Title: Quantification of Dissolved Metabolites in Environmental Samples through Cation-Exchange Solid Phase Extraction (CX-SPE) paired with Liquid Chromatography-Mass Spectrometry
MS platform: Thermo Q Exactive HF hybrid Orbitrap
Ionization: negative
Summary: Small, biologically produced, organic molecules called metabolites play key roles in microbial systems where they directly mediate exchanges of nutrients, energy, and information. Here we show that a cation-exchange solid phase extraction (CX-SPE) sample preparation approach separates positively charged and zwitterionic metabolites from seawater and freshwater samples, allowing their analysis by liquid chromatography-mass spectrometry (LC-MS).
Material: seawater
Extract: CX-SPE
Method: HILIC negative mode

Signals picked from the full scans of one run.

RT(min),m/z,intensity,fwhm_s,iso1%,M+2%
21.10,104.024,1.1e5,32,-,-
21.10,165.041,8.2e4,27,-,-
21.10,162.078,7.9e4,33,-,-
21.10,190.062,7.2e4,7,-,-
21.10,95.060,7.1e4,33,-,-
21.10,226.073,6.5e4,32,-,-
21.10,122.024,5.1e4,46,-,-
21.10,172.970,4.6e4,44,-,-
21.10,119.048,4.3e4,19,-,-
21.10,143.045,3.9e4,9,-,-
21.12,215.010,3.7e4,30,-,-
21.13,61.009,4.0e4,24,-,-
21.15,137.940,2.4e5,43,-,-
21.15,232.925,1.0e5,178,-,-
21.15,87.019,8.2e4,189,-,-
21.15,207.088,6.3e4,31,-,-
21.15,135.038,5.1e4,38,-,-
21.15,122.054,4.9e4,22,-,-
21.15,111.008,3.9e4,30,-,-
21.15,68.024,3.8e4,7,-,-
21.15,107.060,3.7e4,28,-,-
21.16,92.049,1.7e5,514,-,-
21.16,184.062,1.3e5,66,-,-
21.16,199.062,8.6e4,19,-,-
21.16,185.046,6.4e4,52,-,-
21.16,186.067,4.5e4,48,-,-
21.16,218.105,4.1e4,80,-,-
21.16,259.095,3.8e4,22,-,-
21.16,227.105,3.6e4,22,-,-
21.18,214.080,2.4e5,33,9,-
21.18,61.115,2.0e5,39,-,-
21.18,109.941,6.8e4,30,-,-
21.18,84.990,6.1e4,30,-,-
21.18,82.960,4.7e4,26,-,-
21.18,111.936,3.6e4,34,-,-
21.20,166.062,2.1e5,64,-,-
21.20,146.965,7.2e4,70,-,-
21.20,195.052,4.7e4,31,-,-
21.20,176.065,4.5e4,36,-,-
21.20,83.032,3.7e4,15,-,-
21.20,158.016,3.6e4,30,-,-
21.21,100.039,1.7e5,83,-,-
21.21,255.100,5.4e4,30,-,-
21.21,134.054,3.8e4,18,-,-
21.23,115.039,1.1e5,377,-,-
21.23,124.059,3.5e4,6,-,-
21.25,115.050,6.0e4,69,-,-
21.25,171.102,4.2e4,94,-,-
21.25,170.027,4.0e4,20,-,-
21.26,147.019,1.0e5,89,-,-
21.26,139.006,7.4e4,45,-,-
21.26,476.828,4.4e4,33,-,-
21.26,120.971,3.9e4,29,-,-
21.31,108.039,9.7e4,16,-,-
21.31,123.067,4.1e4,19,-,-
21.33,90.970,2.5e5,162,-,-
21.33,188.057,1.3e5,38,-,-
21.33,267.100,5.0e4,35,-,-
21.33,163.051,4.3e4,41,-,-
21.33,66.017,4.2e4,12,-,-
21.33,152.082,4.0e4,37,-,-
21.33,221.068,3.8e4,21,-,-
21.33,231.088,3.7e4,37,-,-
21.33,103.039,3.6e4,13,-,-
21.33,187.073,3.5e4,8,-,-
21.34,151.062,1.1e5,37,-,-
21.34,174.954,8.9e4,29,-,-
21.34,61.017,6.5e4,15,-,-
21.34,506.833,5.5e4,42,-,-
21.34,286.891,4.6e4,47,-,-
21.34,99.008,3.6e4,56,-,-
21.34,111.044,3.5e4,8,-,-
21.36,400.868,2.0e5,177,-,-
21.36,101.035,1.3e5,51,-,-
21.36,310.878,7.5e4,142,-,-
21.36,293.176,6.1e4,27,-,-
21.36,118.951,4.3e4,61,-,-
21.38,160.051,2.7e5,38,-,-
21.38,177.078,2.3e5,190,-,-
21.38,228.089,1.2e5,31,-,-
21.38,135.067,8.8e4,31,-,-
21.38,203.057,7.8e4,34,-,-
21.38,156.943,6.7e4,55,-,-
21.38,96.044,6.2e4,17,-,-
21.38,212.016,5.3e4,16,-,-
21.38,178.073,5.2e4,15,-,-
21.38,239.105,5.1e4,63,-,-
21.38,132.039,4.7e4,28,-,-
21.38,206.163,4.7e4,48,-,-
21.38,160.070,4.6e4,31,-,-
21.38,188.046,4.3e4,17,-,-
21.38,224.094,4.1e4,14,-,-
21.38,272.019,4.0e4,12,-,-
21.38,110.071,3.8e4,29,-,-
21.39,268.925,1.4e5,188,-,-
21.39,143.107,1.3e5,116,-,-
21.39,154.061,1.1e5,68,-,-
21.39,230.105,7.5e4,16,-,-
21.39,125.899,6.4e4,13,-,-
21.39,94.040,6.1e4,20,-,-
21.39,148.062,5.9e4,33,-,-
21.39,234.100,4.3e4,29,-,-
21.39,137.071,4.1e4,14,-,-
21.39,157.086,3.7e4,26,-,-
21.41,96.969,1.5e5,388,-,-
21.41,112.039,9.4e4,40,-,-
21.41,173.035,6.8e4,21,-,-
21.41,61.027,6.7e4,12,-,-
21.41,61.036,5.3e4,27,-,-
21.41,61.004,5.1e4,22,-,-
21.41,154.959,3.5e4,15,-,-
21.42,116.034,7.6e4,17,-,-
21.42,157.011,7.0e4,83,-,-
21.42,122.071,5.6e4,23,-,-
21.42,181.073,5.2e4,14,-,-
21.42,134.864,4.9e4,57,-,-
21.42,190.081,3.9e4,24,-,-
21.44,146.035,1.9e5,98,-,-
21.44,96.056,1.6e5,176,-,-
21.44,205.073,1.2e5,39,-,-
21.44,119.060,9.9e4,122,-,-
21.44,177.041,8.1e4,34,-,-
21.44,146.054,7.9e4,39,-,-
21.44,61.998,7.3e4,20,-,-
21.44,153.066,4.2e4,73,-,-
21.44,328.879,3.9e4,47,-,-
21.44,229.073,3.6e4,16,-,-
21.46,334.897,2.7e5,189,-,-
21.46,101.060,2.0e5,485,-,-
21.46,115.075,1.7e5,127,-,-
21.46,176.082,7.1e4,16,-,-
21.46,119.035,5.5e4,25,-,-
21.46,124.059,3.7e4,10,-,-
21.49,190.073,1.9e5,38,-,-
21.49,135.055,1.6e5,31,-,-
21.49,174.067,1.3e5,31,-,-
21.49,178.062,1.3e5,31,-,-
21.49,203.093,1.0e5,52,-,-
21.49,114.935,9.5e4,26,-,-
21.49,185.083,9.5e4,30,-,-
21.49,129.055,7.2e4,32,-,-
21.49,217.073,6.6e4,30,-,-
21.49,199.073,5.9e4,33,-,-
21.49,227.075,5.3e4,10,-,-
21.49,197.083,4.8e4,67,-,-
21.49,215.057,3.9e4,24,-,-
21.50,94.992,2.7e5,146,-,-
21.50,164.046,2.3e5,63,-,-
21.50,214.081,2.1e5,5,-,-
21.50,216.089,1.6e5,39,-,-
21.50,200.057,8.8e4,32,-,-
21.50,440.861,8.4e4,75,-,-
21.50,196.062,7.9e4,52,-,-
21.50,200.094,7.7e4,38,-,-
21.50,180.077,7.5e4,37,-,-
21.50,219.088,7.1e4,24,-,-
21.50,182.057,7.0e4,35,-,-
21.50,141.066,6.9e4,20,-,-
21.50,168.077,6.2e4,31,-,-
21.50,93.045,6.2e4,22,-,-
21.50,257.116,4.5e4,10,-,-
21.50,377.983,4.0e4,44,-,-
21.50,367.882,4.0e4,12,-,-
21.50,253.085,3.9e4,30,-,-
21.52,93.028,5.6e4,34,-,-
